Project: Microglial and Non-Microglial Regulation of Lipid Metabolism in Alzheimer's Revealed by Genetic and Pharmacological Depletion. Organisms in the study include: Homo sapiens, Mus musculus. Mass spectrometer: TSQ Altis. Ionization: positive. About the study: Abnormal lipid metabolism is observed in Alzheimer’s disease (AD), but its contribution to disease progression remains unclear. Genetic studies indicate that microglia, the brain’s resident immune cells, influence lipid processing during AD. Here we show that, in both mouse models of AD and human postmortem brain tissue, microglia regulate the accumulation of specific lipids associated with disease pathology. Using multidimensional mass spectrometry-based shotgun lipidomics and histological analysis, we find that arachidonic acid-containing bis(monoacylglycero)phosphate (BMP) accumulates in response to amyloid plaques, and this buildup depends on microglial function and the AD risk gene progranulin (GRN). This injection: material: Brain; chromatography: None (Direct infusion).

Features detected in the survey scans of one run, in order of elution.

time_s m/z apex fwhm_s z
20 551.6 4.8e5 5 -
20 833.9 4.5e5 5 -
20 628.3 4.1e5 17 -
21 537.6 5.9e5 4 -
21 699.9 5.1e5 7 -
21 586.0 7.0e5 8 -
21 538.5 5.9e5 5 -
21 633.0 4.8e5 5 -
21 851.0 4.3e5 4 -
21 667.2 4.2e5 13 -
22 594.9 7.9e5 5 -
22 734.5 6.5e5 11 -
22 805.8 6.1e5 12 -
22 596.2 5.7e5 44 -
22 950.5 5.2e5 11 -
22 554.1 4.7e5 16 -
22 536.9 4.3e5 7 -
22 883.4 6.6e5 13 -
22 627.6 5.1e5 4 -
22 882.1 4.9e5 4 -
22 629.6 4.6e5 8 -
22 645.4 4.2e5 10 -
22 555.5 4.2e5 9 -
23 915.5 9.7e5 7 1
23 593.6 5.6e5 7 -
23 642.4 4.3e5 8 -
23 918.3 4.2e5 10 -
23 837.9 4.2e5 5 -
23 637.2 5.7e5 7 -
23 660.8 5.2e5 3 -
23 804.1 5.0e5 4 -
23 626.6 4.8e5 6 -
24 777.6 6.6e5 15 -
24 749.9 5.8e5 6 -
24 599.2 5.6e5 49 -
24 559.7 4.9e5 8 -
24 928.7 4.8e5 26 -
24 864.1 4.1e5 10 -
24 511.0 1.2e6 3 -
24 510.0 7.0e5 27 -
24 509.4 6.4e5 11 -
24 585.2 6.2e5 26 -
24 592.4 5.4e5 13 -
24 810.1 4.6e5 6 -
24 557.4 4.5e5 21 -
24 898.1 4.4e5 3 -
25 760.6 1.6e6 4 -
25 748.8 5.2e5 8 -
25 747.9 4.9e5 4 -
25 518.2 5.9e5 39 -
25 554.8 4.6e5 12 -
25 632.5 4.5e5 6 -
26 712.4 1.7e6 2 1
26 729.4 4.9e5 13 -
26 525.3 1.3e6 37 -
26 647.2 7.2e5 4 1
26 913.8 5.0e5 25 -
26 995.5 5.0e5 11 -
26 752.9 5.0e5 6 -
26 823.9 4.7e5 9 -
26 907.4 4.6e5 20 -
26 868.8 4.5e5 8 -
26 717.1 4.5e5 11 -
26 902.2 4.5e5 17 -
26 654.0 4.4e5 16 -
26 650.4 4.3e5 15 -
26 878.1 4.2e5 4 1
26 961.6 4.2e5 16 -
27 875.5 7.1e5 6 -
27 876.5 6.5e5 9 1
27 834.1 5.2e5 6 -
27 699.0 4.4e5 9 -
27 990.0 4.4e5 3 -
27 927.6 4.3e5 34 -
27 691.4 4.2e5 10 -
27 933.3 4.2e5 9 -
27 923.2 4.1e5 4 -
27 677.5 1.3e6 14 1
27 676.5 8.9e5 2 -
27 675.4 7.0e5 5 -
27 605.6 4.6e5 11 -
27 863.5 4.5e5 19 -
27 991.3 4.1e5 10 1
28 712.4 1.7e6 4 -
28 711.3 1.4e6 45 -
28 631.5 5.7e5 5 -
28 544.4 5.4e5 5 -
28 710.0 5.3e5 8 -
28 591.3 4.4e5 19 -
28 976.3 4.4e5 12 1
28 862.3 4.3e5 6 -
28 621.4 4.1e5 3 -
28 684.3 4.1e5 15 -
28 541.3 9.8e5 4 -
28 996.5 8.9e5 4 1
28 749.4 8.1e5 43 -
28 542.2 6.4e5 14 -
28 582.9 6.1e5 7 -
28 731.1 5.8e5 4 -
28 779.0 5.2e5 8 -
